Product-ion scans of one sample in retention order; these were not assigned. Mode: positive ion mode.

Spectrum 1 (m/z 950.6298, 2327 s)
BEGIN PEAKS
259.1957 7%
309.3196 32%
583.4757 6%
602.4843 7%
613.5195 6%
637.6089 5%
691.5813 7%
709.4863 16%
713.9392 6%
747.5278 15%
765.5790 74%
780.5939 5%
785.6925 22%
801.5366 4%
803.6266 39%
821.5406 100%
830.7892 9%
841.7250 54%
859.5446 42%
860.6343 4%
865.4213 10%
876.8049 6%
890.5928 12%
891.4569 7%
897.7235 66%
915.7454 53%
932.7476 15%
933.6791 17%
END PEAKS

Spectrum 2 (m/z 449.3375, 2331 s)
BEGIN PEAKS
109.1135 3%
123.1014 4%
149.1540 3%
165.2111 3%
219.2280 2%
235.2159 2%
239.2402 2%
305.3070 3%
323.3593 3%
337.3254 3%
361.3433 4%
363.4506 2%
375.4441 8%
385.3837 2%
389.3553 10%
391.4379 13%
393.3142 5%
402.8830 2%
404.3572 2%
407.2918 3%
413.5053 9%
417.4478 6%
419.4462 29%
421.3278 2%
431.4450 100%
432.3072 6%
433.1661 9%
441.0510 2%
END PEAKS

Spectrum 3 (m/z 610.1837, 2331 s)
BEGIN PEAKS
149.0446 17%
167.0551 5%
221.0838 24%
225.0420 2%
239.0943 15%
266.9981 4%
268.9772 1%
281.0508 12%
285.0092 28%
299.0612 21%
339.0377 1%
344.9754 5%
355.0692 100%
359.0284 1%
373.0797 2%
400.9841 12%
415.0356 10%
418.9944 7%
489.0550 2%
END PEAKS

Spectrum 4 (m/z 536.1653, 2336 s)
BEGIN PEAKS
147.0653 3%
149.0447 52%
167.0552 15%
221.0837 10%
223.0632 10%
225.0426 3%
239.0944 6%
281.0508 59%
283.0290 1%
297.0811 1%
299.0615 100%
326.9651 5%
341.0175 9%
344.9758 21%
355.0691 3%
359.0281 16%
399.0046 1%
415.0360 48%
503.1071 4%
END PEAKS

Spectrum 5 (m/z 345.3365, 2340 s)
BEGIN PEAKS
83.1032 2%
93.0271 66%
123.0588 3%
137.1197 3%
141.0341 2%
165.1879 2%
177.1403 2%
183.2272 4%
185.1219 2%
213.1635 4%
219.1514 3%
247.3074 3%
251.2635 2%
259.2343 2%
261.2680 3%
269.2950 5%
271.1958 7%
281.8719 3%
283.3440 5%
285.2332 2%
287.2348 4%
289.3057 7%
301.1218 3%
309.3616 4%
313.3331 4%
327.2834 100%
328.3716 25%
329.2415 6%
END PEAKS

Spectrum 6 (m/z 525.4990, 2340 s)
BEGIN PEAKS
94.9974 15%
104.1073 16%
184.0740 46%
197.1143 21%
213.0375 14%
226.2441 14%
255.1196 100%
268.2986 26%
272.9349 13%
280.6988 13%
296.3299 24%
332.1164 12%
363.3781 26%
419.3094 14%
469.1205 41%
469.2836 23%
495.8864 18%
END PEAKS

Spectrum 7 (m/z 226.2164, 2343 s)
BEGIN PEAKS
72.0934 2%
114.1225 3%
119.1235 2%
122.1023 5%
123.1541 3%
126.1079 2%
129.0914 2%
136.1665 7%
141.0948 15%
142.1592 4%
150.1158 15%
152.1108 2%
154.1609 7%
155.1265 4%
156.1399 4%
166.1894 47%
167.0866 100%
167.9049 7%
170.1787 2%
180.2257 7%
184.1833 7%
185.1513 3%
190.1658 6%
192.2311 2%
194.0568 2%
198.2330 5%
208.2002 71%
209.1357 18%
END PEAKS

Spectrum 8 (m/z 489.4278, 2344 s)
BEGIN PEAKS
209.2030 3%
211.1437 3%
235.2242 4%
252.2130 3%
328.2743 7%
345.4266 3%
357.3181 6%
361.3920 4%
376.3675 5%
377.3447 11%
391.3007 3%
401.0295 12%
404.2846 3%
405.4824 7%
415.1026 8%
429.3673 11%
431.4123 11%
432.4554 20%
433.3203 100%
433.9588 7%
445.4095 13%
447.8996 3%
453.4495 13%
457.3633 4%
461.3218 5%
471.4800 82%
472.4513 38%
480.9725 5%
END PEAKS

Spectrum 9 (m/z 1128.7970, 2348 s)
BEGIN PEAKS
227.1864 10%
255.1712 100%
256.0227 2%
271.2661 4%
283.3151 2%
287.1696 1%
299.3511 4%
359.3368 3%
361.2853 1%
387.2610 3%
469.4473 2%
487.5250 2%
513.5483 2%
515.5430 1%
531.5364 2%
557.5023 3%
573.4142 2%
629.5546 1%
780.7585 1%
787.5291 1%
857.6552 2%
929.8026 2%
966.9717 2%
1018.9126 1%
1043.6514 1%
1083.0435 2%
1110.8330 4%
1111.9143 41%
END PEAKS

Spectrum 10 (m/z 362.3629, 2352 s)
BEGIN PEAKS
97.0407 5%
135.1388 6%
137.1759 5%
140.9833 7%
149.1252 7%
151.1627 6%
189.1349 6%
203.2121 6%
208.1140 6%
217.2243 8%
234.2070 11%
235.2893 7%
250.2151 6%
259.1841 13%
260.1683 8%
262.2957 5%
291.1760 6%
299.3017 8%
302.0767 13%
306.2979 11%
307.1510 23%
320.2892 6%
321.1487 5%
327.1791 7%
335.3812 6%
344.3585 68%
345.2216 100%
346.2522 6%
END PEAKS

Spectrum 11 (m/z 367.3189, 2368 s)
BEGIN PEAKS
109.0991 8%
111.1464 5%
123.1545 7%
125.0766 7%
137.1174 6%
149.1357 11%
151.1570 4%
153.2024 5%
167.1606 5%
191.1967 15%
198.1613 5%
233.2663 6%
255.3218 6%
267.2474 6%
269.2695 7%
282.3346 6%
283.3169 7%
291.3377 4%
297.3437 5%
307.2728 5%
309.2228 12%
311.3430 15%
321.3983 12%
331.3723 32%
337.4142 4%
339.3607 5%
349.3391 100%
350.3473 8%
END PEAKS

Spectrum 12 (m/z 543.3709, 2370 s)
BEGIN PEAKS
311.3395 7%
351.2800 5%
395.3919 7%
411.2705 7%
412.3290 6%
449.4893 6%
457.4813 6%
458.2137 5%
467.3449 9%
468.5209 7%
469.3329 5%
480.4319 5%
481.5273 7%
483.4570 14%
485.3403 22%
486.7863 8%
487.5327 35%
490.4911 5%
496.5335 7%
498.6087 6%
499.4252 8%
508.3930 6%
509.8418 5%
511.4900 6%
524.8297 8%
525.4543 100%
526.3859 65%
527.2481 8%
END PEAKS

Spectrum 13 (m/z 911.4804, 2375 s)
BEGIN PEAKS
124.9374 1%
142.9477 1%
171.1374 2%
176.9920 2%
198.9736 1%
227.1998 2%
309.2784 1%
373.2108 2%
509.2028 25%
527.2129 17%
561.2567 1%
583.2381 2%
911.4781 100%
END PEAKS

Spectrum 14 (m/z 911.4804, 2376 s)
BEGIN PEAKS
309.3809 1%
509.3197 100%
510.2829 21%
527.3169 4%
837.6680 1%
893.0820 1%
893.7489 4%
894.7102 1%
END PEAKS

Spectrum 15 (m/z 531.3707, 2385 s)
BEGIN PEAKS
221.2037 11%
237.7584 4%
247.2636 5%
278.9689 4%
385.3360 6%
401.3311 4%
417.2191 8%
429.2980 5%
456.7610 5%
457.4508 18%
460.3195 5%
461.4763 5%
471.4308 18%
473.4758 27%
475.3124 77%
485.4747 9%
486.4748 19%
487.3609 9%
488.3848 17%
495.5591 15%
496.4103 6%
499.4877 4%
502.7207 4%
503.5969 5%
512.5019 22%
513.4481 100%
514.3117 21%
515.1614 4%
END PEAKS

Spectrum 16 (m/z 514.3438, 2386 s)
BEGIN PEAKS
252.1142 4%
270.1245 2%
308.1762 1%
326.1873 4%
346.1569 1%
402.2182 41%
441.2542 1%
458.2807 72%
514.3430 100%
END PEAKS

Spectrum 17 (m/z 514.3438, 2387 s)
BEGIN PEAKS
308.1819 1%
402.2874 15%
441.3280 1%
458.3579 100%
496.2996 2%
497.4765 4%
END PEAKS

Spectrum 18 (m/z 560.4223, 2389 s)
BEGIN PEAKS
308.2077 6%
336.4128 5%
375.2120 8%
417.1719 12%
442.3376 24%
473.3889 41%
475.3764 7%
476.1727 12%
490.5644 6%
498.4863 12%
499.4351 7%
500.5660 12%
501.5200 10%
502.4950 31%
503.3888 7%
504.4891 12%
515.4175 12%
517.2567 9%
523.7723 5%
524.5277 13%
525.4030 13%
528.5116 5%
541.6407 33%
542.4588 100%
543.4027 84%
544.4236 16%
551.2106 5%
551.8917 5%
END PEAKS

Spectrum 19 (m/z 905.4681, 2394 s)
BEGIN PEAKS
423.2807 1%
503.2862 60%
521.3014 100%
845.6505 1%
887.5828 15%
END PEAKS

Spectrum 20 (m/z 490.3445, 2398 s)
BEGIN PEAKS
92.8828 14%
132.1572 12%
168.0650 14%
298.6765 11%
320.6588 12%
336.3618 100%
378.9409 12%
386.2941 13%
401.0490 13%
459.0204 14%
490.3439 23%
END PEAKS

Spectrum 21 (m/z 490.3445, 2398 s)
BEGIN PEAKS
154.1073 3%
247.2575 3%
250.2880 3%
329.3650 9%
362.4309 4%
371.2995 3%
378.6873 7%
390.4770 4%
402.2106 5%
405.3808 4%
416.3219 5%
417.4716 7%
427.3263 4%
428.2681 4%
430.5297 11%
431.3924 11%
432.3829 11%
434.5070 9%
446.5104 5%
448.2776 10%
454.3226 5%
455.4494 23%
458.5289 9%
462.4508 4%
472.4561 100%
473.4505 74%
474.4050 6%
482.1539 4%
END PEAKS

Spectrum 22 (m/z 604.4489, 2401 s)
BEGIN PEAKS
132.0879 100%
319.3011 5%
340.3784 5%
341.3082 5%
366.4233 7%
380.3224 5%
384.4053 5%
491.6596 12%
492.5569 23%
510.5395 6%
517.4874 6%
530.6105 11%
541.7499 8%
543.4119 5%
544.5094 19%
545.5625 16%
546.6005 12%
547.4250 5%
549.3947 7%
559.7356 9%
568.8391 6%
569.5328 5%
576.6492 5%
585.9810 17%
586.6698 69%
587.5876 53%
588.3972 4%
592.8387 6%
END PEAKS

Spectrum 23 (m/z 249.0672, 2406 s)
BEGIN PEAKS
118.0710 27%
123.1232 2%
132.0708 100%
132.8336 2%
135.1505 1%
137.1579 1%
151.1389 4%
153.0872 1%
161.1578 5%
165.1823 1%
175.0815 2%
176.1570 4%
185.1152 2%
189.1788 4%
191.0942 2%
193.1953 3%
203.1592 4%
207.1288 4%
213.1610 3%
220.2592 2%
221.2321 3%
230.1995 1%
231.1126 27%
232.0859 4%
END PEAKS

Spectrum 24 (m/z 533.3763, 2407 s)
BEGIN PEAKS
101.9521 4%
109.1012 12%
110.8610 5%
123.1165 13%
137.1322 6%
137.9628 5%
148.8703 4%
210.1824 7%
249.0596 5%
260.9218 5%
266.0901 5%
285.9114 5%
361.1860 14%
362.1935 32%
363.4094 5%
401.9604 4%
417.2558 24%
418.2583 100%
421.0925 5%
435.4926 5%
449.7995 5%
459.4177 25%
473.3201 11%
473.4310 38%
474.3206 95%
475.4494 8%
515.4421 11%
533.3771 14%
END PEAKS

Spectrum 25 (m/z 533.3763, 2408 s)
BEGIN PEAKS
181.2081 2%
222.0582 1%
329.2564 1%
343.2874 2%
347.4291 1%
377.1627 1%
401.2117 3%
403.3145 1%
415.8281 1%
418.3973 2%
419.4011 1%
420.7255 2%
431.4714 2%
441.8340 2%
445.3993 3%
457.3731 1%
459.2563 7%
473.4734 82%
474.3702 100%
475.5695 12%
477.3782 3%
487.4600 3%
501.5505 2%
505.2212 2%
514.6191 7%
515.5080 37%
516.3952 9%
524.8381 3%
END PEAKS

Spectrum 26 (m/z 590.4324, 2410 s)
BEGIN PEAKS
308.2628 3%
325.3459 2%
335.3073 2%
379.2850 3%
406.3972 2%
446.4900 4%
449.3629 3%
474.4676 4%
478.4863 3%
502.6040 2%
505.4882 3%
506.2758 2%
514.5483 5%
527.8359 3%
530.5386 7%
531.2861 2%
532.5018 7%
533.8217 3%
544.3497 3%
545.6241 5%
546.5703 2%
554.4717 5%
555.3307 7%
558.5664 4%
571.8994 4%
572.5475 37%
573.4459 100%
582.5638 2%
END PEAKS

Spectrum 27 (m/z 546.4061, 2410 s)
BEGIN PEAKS
93.0701 5%
95.0856 7%
97.1006 5%
109.1011 5%
121.0642 8%
121.1001 5%
123.0801 8%
123.1161 7%
133.0853 12%
135.0805 5%
137.0961 5%
165.0902 6%
177.7830 4%
210.1850 5%
247.2041 12%
291.2302 6%
292.2045 4%
293.2051 8%
307.1075 14%
308.1125 18%
308.3302 9%
361.1915 100%
363.1722 22%
364.1745 44%
417.2538 48%
418.2358 4%
473.3231 7%
500.1459 4%
END PEAKS

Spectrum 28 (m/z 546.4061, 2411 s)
BEGIN PEAKS
313.2718 2%
335.3411 2%
341.3806 2%
403.2821 2%
417.2757 2%
420.3759 5%
433.4200 3%
462.5250 2%
471.3833 2%
472.4940 8%
473.4117 100%
474.4518 4%
475.3675 4%
476.4359 5%
483.4547 4%
485.4710 2%
486.7484 5%
488.5367 8%
489.4785 10%
490.3563 26%
501.5242 3%
511.4694 7%
514.5932 5%
527.7224 7%
528.5126 35%
529.4373 86%
530.3677 3%
538.2736 2%
END PEAKS

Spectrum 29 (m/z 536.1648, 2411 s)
BEGIN PEAKS
147.0655 3%
149.0446 52%
167.0552 16%
221.0838 11%
223.0631 11%
225.0426 4%
239.0943 6%
281.0507 61%
297.0826 2%
299.0613 100%
326.9651 5%
341.0173 8%
344.9757 20%
355.0686 3%
359.0279 16%
415.0359 47%
503.1066 3%
END PEAKS

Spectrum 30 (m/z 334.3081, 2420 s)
BEGIN PEAKS
109.1329 9%
111.1018 8%
115.1093 22%
121.0501 12%
123.1404 8%
141.1324 8%
149.1503 12%
157.0706 12%
164.1952 8%
167.0724 15%
169.1037 8%
213.2676 8%
236.1131 9%
246.2909 13%
249.1048 22%
250.3159 12%
257.1877 13%
271.2032 24%
274.1892 9%
275.1910 12%
289.1890 13%
290.2121 10%
291.1291 12%
298.3558 17%
299.1688 24%
306.2015 31%
316.3901 100%
317.3000 78%
END PEAKS

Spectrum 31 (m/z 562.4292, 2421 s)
BEGIN PEAKS
195.2265 6%
227.1365 6%
322.2090 6%
362.1389 7%
418.3233 5%
436.5294 5%
467.1843 59%
475.1345 40%
477.4705 11%
484.2095 7%
485.2423 6%
488.6753 6%
498.9527 6%
501.5594 17%
502.4952 23%
503.4315 10%
504.4621 10%
506.1586 12%
517.4352 8%
519.4190 8%
526.5189 11%
527.4240 8%
530.4598 7%
543.6989 20%
544.5385 100%
545.5888 31%
546.5679 8%
554.4510 7%
END PEAKS

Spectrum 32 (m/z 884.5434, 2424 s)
BEGIN PEAKS
227.1721 13%
284.2809 16%
503.7268 15%
600.5201 12%
601.3930 19%
623.8215 15%
628.6268 13%
653.5804 13%
698.8002 14%
701.6315 12%
752.4285 18%
772.7059 13%
782.8523 14%
797.5570 100%
798.5562 12%
799.6565 22%
810.7739 14%
821.2322 14%
825.6267 29%
826.6730 17%
839.9185 14%
848.6648 21%
849.6697 14%
852.7200 22%
854.9337 19%
858.7380 25%
866.8252 51%
867.8076 50%
END PEAKS

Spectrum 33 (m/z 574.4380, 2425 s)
BEGIN PEAKS
227.2234 11%
255.1793 17%
256.3005 12%
301.2050 16%
311.3812 15%
386.2621 7%
427.3455 7%
447.1868 7%
450.3514 7%
456.5104 7%
473.3685 53%
474.2585 6%
475.3771 6%
485.4084 6%
489.5043 12%
514.2711 12%
515.5328 42%
516.3835 100%
517.3968 23%
518.3840 22%
519.1460 10%
529.5303 7%
538.8467 10%
542.5031 8%
555.6016 29%
556.5009 77%
557.4001 47%
565.3762 15%
END PEAKS

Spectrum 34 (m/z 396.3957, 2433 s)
BEGIN PEAKS
123.0837 6%
130.0950 5%
154.1399 3%
192.2305 4%
211.2119 3%
236.2956 5%
283.1625 4%
284.3442 25%
285.2480 4%
294.3163 4%
310.3650 6%
311.3136 6%
323.3548 6%
335.1355 4%
336.3599 11%
337.2774 14%
338.3240 17%
340.3262 6%
341.2786 4%
350.3598 15%
351.1912 7%
352.3747 4%
360.3607 17%
361.3231 6%
364.4333 13%
368.4515 25%
378.3696 100%
379.2922 35%
END PEAKS

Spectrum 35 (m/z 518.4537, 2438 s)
BEGIN PEAKS
251.2253 4%
277.2469 3%
291.1814 2%
363.3644 8%
389.4367 3%
405.4987 2%
406.3748 87%
407.2408 3%
417.4472 2%
473.3717 100%
474.1520 2%
500.5488 4%
501.4796 6%
END PEAKS

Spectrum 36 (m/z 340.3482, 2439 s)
BEGIN PEAKS
98.0830 2%
115.1365 2%
135.0565 2%
137.1395 2%
138.1306 2%
156.2010 2%
157.1233 2%
163.1980 2%
164.2147 3%
171.1905 2%
178.1746 2%
185.1889 2%
192.1626 2%
198.2557 2%
199.1562 4%
208.2367 2%
213.2568 2%
226.2191 2%
227.2083 4%
228.2230 2%
255.2664 5%
269.3357 4%
303.3525 5%
304.3367 54%
305.3050 46%
321.2617 3%
322.3692 100%
323.3563 91%
END PEAKS

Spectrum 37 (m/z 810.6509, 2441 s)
BEGIN PEAKS
184.0883 46%
208.0501 13%
301.3162 4%
309.2489 3%
441.4261 4%
473.3404 17%
526.2531 5%
566.5504 3%
603.7319 14%
614.5948 4%
625.6476 57%
626.6676 4%
627.7528 16%
661.6187 5%
669.7675 29%
694.1359 5%
698.7263 4%
711.2174 5%
712.7634 8%
723.6753 22%
725.7412 7%
751.6104 100%
752.8137 16%
754.8088 5%
766.5780 5%
792.6663 24%
793.6886 74%
794.3087 3%
END PEAKS

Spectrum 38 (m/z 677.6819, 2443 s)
BEGIN PEAKS
184.1137 2%
303.3639 1%
304.3018 2%
321.3290 3%
322.3856 3%
323.3721 2%
338.3511 54%
339.3307 100%
340.3479 48%
341.1799 2%
589.7126 1%
601.4949 1%
617.4242 2%
619.6352 2%
621.5742 4%
622.4697 1%
641.5108 1%
645.5995 2%
659.5403 6%
660.6156 3%
END PEAKS

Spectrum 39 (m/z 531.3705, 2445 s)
BEGIN PEAKS
163.1814 7%
235.0912 10%
251.1826 7%
269.1785 15%
361.4384 8%
376.4622 7%
385.3602 9%
399.1969 6%
403.4498 6%
418.3919 22%
419.4338 12%
443.4114 8%
457.4730 6%
459.3793 14%
471.4673 23%
473.4739 37%
474.7961 8%
475.4359 68%
485.4537 13%
487.3954 10%
488.4329 11%
489.6593 7%
495.5850 13%
497.7758 7%
499.3851 8%
512.4998 19%
513.4867 100%
514.5062 9%
END PEAKS

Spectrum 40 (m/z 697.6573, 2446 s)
BEGIN PEAKS
106.8893 7%
109.1007 8%
123.0403 7%
126.8777 6%
132.0121 7%
184.0731 100%
185.0783 7%
202.8665 6%
269.1597 16%
319.7849 6%
378.3217 18%
396.3326 9%
480.4960 5%
493.4283 7%
514.4509 17%
540.5271 7%
577.5189 24%
588.6375 7%
599.5037 19%
605.5392 7%
END PEAKS

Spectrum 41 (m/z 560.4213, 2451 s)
BEGIN PEAKS
106.8843 3%
109.1015 3%
123.1161 3%
130.9130 2%
138.1279 5%
145.9978 2%
149.1440 2%
264.1128 2%
295.7962 2%
332.3477 2%
361.1884 4%
372.7368 2%
391.7719 2%
392.9217 2%
397.3652 7%
417.2547 6%
423.1111 2%
473.3266 3%
499.3154 12%
517.3253 100%
END PEAKS

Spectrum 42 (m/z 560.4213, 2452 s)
BEGIN PEAKS
223.1215 4%
265.2499 4%
360.3737 4%
389.4083 5%
390.3884 5%
405.4759 7%
406.3869 6%
417.4813 4%
448.5045 10%
473.4904 22%
475.4184 8%
483.4070 4%
486.4603 7%
488.3012 4%
499.4043 100%
500.5023 23%
501.4055 9%
502.4617 16%
503.5796 6%
514.8256 4%
517.4080 86%
525.5568 8%
528.4760 5%
532.5276 6%
541.5600 17%
542.5015 85%
543.4774 52%
552.0158 5%
END PEAKS

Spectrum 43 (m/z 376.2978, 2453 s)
BEGIN PEAKS
95.0851 45%
109.1011 32%
123.0795 22%
123.1180 37%
137.0947 25%
149.8135 18%
208.1212 25%
225.1998 19%
240.7650 18%
299.7884 19%
311.2960 18%
319.1096 20%
320.1119 46%
339.9156 18%
358.3448 100%
374.2697 37%
END PEAKS

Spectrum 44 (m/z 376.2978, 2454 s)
BEGIN PEAKS
95.0895 16%
113.1539 9%
123.0544 9%
157.1157 14%
165.1929 15%
191.1826 9%
193.2069 16%
194.2110 11%
203.2304 14%
207.1941 19%
208.1339 30%
233.2840 8%
250.2774 14%
281.1705 9%
288.2764 15%
291.1841 17%
292.3367 11%
293.2661 12%
299.0951 9%
316.2050 12%
318.3306 18%
319.3444 19%
321.2887 25%
341.4009 37%
357.4275 27%
358.3321 100%
359.3096 67%
360.2570 10%
END PEAKS

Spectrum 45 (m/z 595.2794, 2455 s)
BEGIN PEAKS
239.1866 17%
239.8104 2%
322.0356 19%
339.2419 1%
435.3938 2%
451.4889 1%
475.3970 1%
491.4720 1%
502.0974 1%
507.4831 2%
521.5528 1%
532.4407 1%
534.6816 2%
535.4337 4%
536.5984 1%
537.5237 2%
539.3596 3%
549.5104 1%
551.4526 2%
560.3054 1%
563.5598 3%
575.9600 2%
576.7093 6%
578.1312 100%
586.6198 1%
END PEAKS

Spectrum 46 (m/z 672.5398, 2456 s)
BEGIN PEAKS
138.0500 1%
363.3395 3%
389.4226 1%
475.4591 42%
476.5368 1%
500.5141 4%
501.4620 7%
518.5292 3%
527.5916 2%
556.4823 3%
560.4688 100%
561.2147 7%
597.5137 3%
598.6194 2%
601.6734 1%
612.6106 20%
613.5079 5%
614.4465 1%
654.5745 3%
655.4966 3%
657.7231 3%
END PEAKS

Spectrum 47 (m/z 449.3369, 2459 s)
BEGIN PEAKS
111.1239 3%
123.0831 4%
137.1695 2%
140.1453 7%
163.1954 3%
183.2110 3%
189.1882 2%
267.1975 4%
285.3153 2%
307.3192 4%
321.2990 3%
323.3136 2%
361.3724 3%
363.9339 3%
365.3807 4%
373.4279 3%
375.2661 5%
389.4011 15%
391.3471 14%
392.3712 11%
393.3059 10%
403.4675 7%
405.4410 3%
407.3326 3%
419.5033 18%
431.4495 100%
432.3597 14%
433.2721 6%
END PEAKS

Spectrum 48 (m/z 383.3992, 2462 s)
BEGIN PEAKS
93.9609 2%
95.0854 5%
99.0441 17%
100.0474 5%
109.1011 8%
114.0915 4%
123.1165 5%
135.0141 2%
138.8441 2%
245.0285 2%
271.3179 6%
274.2164 2%
283.2508 2%
284.3304 24%
285.3340 100%
311.3319 10%
319.2951 3%
323.1480 3%
323.2787 2%
324.3339 14%
327.0771 24%
338.3397 3%
339.3455 8%
351.3618 8%
353.3622 4%
355.3745 10%
365.3595 18%
END PEAKS

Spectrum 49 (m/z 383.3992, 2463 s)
BEGIN PEAKS
123.1095 3%
197.1979 4%
239.1380 3%
251.1274 4%
253.1046 6%
257.1418 3%
261.2038 3%
267.1924 3%
269.2249 5%
271.3224 6%
281.2635 8%
283.3108 5%
284.2911 11%
285.2849 35%
295.1325 5%
299.3516 5%
309.3276 5%
311.2938 6%
323.1354 15%
325.2835 3%
326.3354 3%
327.2256 12%
339.3947 4%
347.4095 8%
351.3695 12%
355.3769 15%
365.3274 100%
366.3421 11%
END PEAKS

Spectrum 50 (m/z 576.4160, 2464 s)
BEGIN PEAKS
321.2538 5%
340.4004 5%
347.2174 5%
433.4765 5%
437.3829 5%
457.3507 5%
463.4672 5%
464.5288 8%
489.3741 9%
491.4193 9%
513.5840 10%
515.5277 9%
516.4603 10%
517.5538 16%
518.4518 7%
519.8144 13%
520.5903 10%
521.4184 18%
531.5212 8%
533.2838 20%
534.4304 8%
540.6771 14%
541.5282 10%
544.4859 7%
557.5952 30%
558.5547 100%
559.5331 52%
567.9481 8%
END PEAKS

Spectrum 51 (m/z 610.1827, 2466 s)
BEGIN PEAKS
149.0447 17%
167.0552 4%
221.0839 25%
225.0424 3%
239.0944 16%
266.9988 3%
281.0508 12%
285.0093 26%
299.0614 22%
326.9652 1%
344.9759 4%
355.0693 100%
359.0282 1%
371.1006 1%
373.0801 2%
400.9841 11%
415.0361 10%
418.9948 7%
489.0556 2%
END PEAKS

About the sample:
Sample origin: Homo sapiens
Instrument: LTQ Orbitrap Velos
Preparation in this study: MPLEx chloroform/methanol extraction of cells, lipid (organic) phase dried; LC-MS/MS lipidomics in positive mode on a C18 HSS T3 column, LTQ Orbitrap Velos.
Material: primary lung fibroblasts
Time: 24 h
Treatment: mock infection (control)
Method: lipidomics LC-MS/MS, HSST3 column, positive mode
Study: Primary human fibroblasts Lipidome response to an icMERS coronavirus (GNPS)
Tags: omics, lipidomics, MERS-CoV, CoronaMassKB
